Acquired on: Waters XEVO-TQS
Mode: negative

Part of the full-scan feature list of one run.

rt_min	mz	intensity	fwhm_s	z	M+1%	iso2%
9.52	202.464	3.8e6	10	-	-	-
9.52	188.696	3.7e6	18	-	-	-
9.52	175.184	3.2e6	18	-	-	-
9.52	188.568	3.2e6	12	-	-	-
9.52	189.208	3.0e6	18	-	-	-
9.52	174.799	2.6e6	20	-	-	-
9.52	174.671	2.6e6	10	-	-	-
9.52	218.793	2.1e6	22	-	-	-
9.55	203.168	7.6e6	18	-	-	-
9.55	202.912	7.6e6	16	-	-	-
9.55	202.976	7.3e6	18	-	-	-
9.55	202.592	5.8e6	14	-	-	-
9.55	202.848	5.0e6	24	-	-	-
9.55	188.952	4.6e6	18	-	-	-
9.55	202.528	4.5e6	12	-	-	-
9.55	188.888	4.2e6	16	-	-	-
9.55	189.144	3.5e6	20	-	-	-
9.55	189.272	3.3e6	18	-	-	-
9.55	188.504	2.9e6	14	-	-	-
9.55	188.440	2.3e6	14	-	-	-
9.55	174.543	1.9e6	20	-	-	-
9.55	204.897	1.7e6	8	-	-	-
9.58	203.104	8.8e6	16	-	-	-
9.58	203.040	6.8e6	14	-	-	-
9.58	202.720	5.4e6	20	-	-	-
9.58	174.927	3.0e6	22	-	-	-
9.58	175.055	3.0e6	20	-	-	-
9.58	160.839	1.5e6	14	-	-	-
9.58	89.240	1.3e6	22	-	-	-
9.62	203.232	6.3e6	18	-	-	-
9.62	202.784	6.0e6	18	-	-	-
9.62	59.395	5.5e6	16	-	-	-
9.62	203.360	5.4e6	14	-	-	-
9.62	203.296	5.0e6	20	-	-	-
9.62	217.512	4.1e6	16	-	-	-
9.62	61.701	3.5e6	12	-	-	-
9.62	233.393	3.3e6	16	-	-	-
9.62	203.424	3.2e6	16	-	-	-
9.62	62.021	2.8e6	22	-	-	-
9.62	218.985	2.8e6	22	-	-	-
9.62	61.637	2.6e6	14	-	-	-
9.62	203.488	2.4e6	14	-	-	-
9.62	174.863	2.3e6	18	-	-	-
9.62	61.957	2.3e6	20	-	-	-
9.62	58.114	2.2e6	8	-	-	-
9.62	61.573	1.9e6	20	-	-	-
9.62	160.647	1.6e6	12	-	-	-
9.65	217.384	8.6e6	12	-	-	-
9.65	217.448	5.1e6	16	-	-	-
9.65	62.149	3.1e6	18	-	-	-
9.65	219.241	2.9e6	24	-	-	-
9.65	62.277	1.6e6	12	-	-	-
9.65	161.159	1.5e6	14	-	-	-
9.65	59.523	1.3e6	10	-	-	-
9.65	283.020	1.2e6	18	-	-	-
9.69	219.369	3.1e6	20	-	-	-
9.69	218.665	1.7e6	24	-	-	-
9.69	59.651	1.1e6	8	-	-	-
9.69	157.125	1.0e6	22	-	-	-
9.72	58.434	1.1e7	14	-	-	-
9.72	58.370	5.7e6	12	-	-	-
9.72	58.306	3.9e6	12	-	-	-
9.72	58.242	3.2e6	10	-	-	-
9.72	233.521	2.7e6	16	-	-	-
9.72	218.921	2.1e6	27	-	-	-
9.72	59.844	1.7e6	12	-	-	-
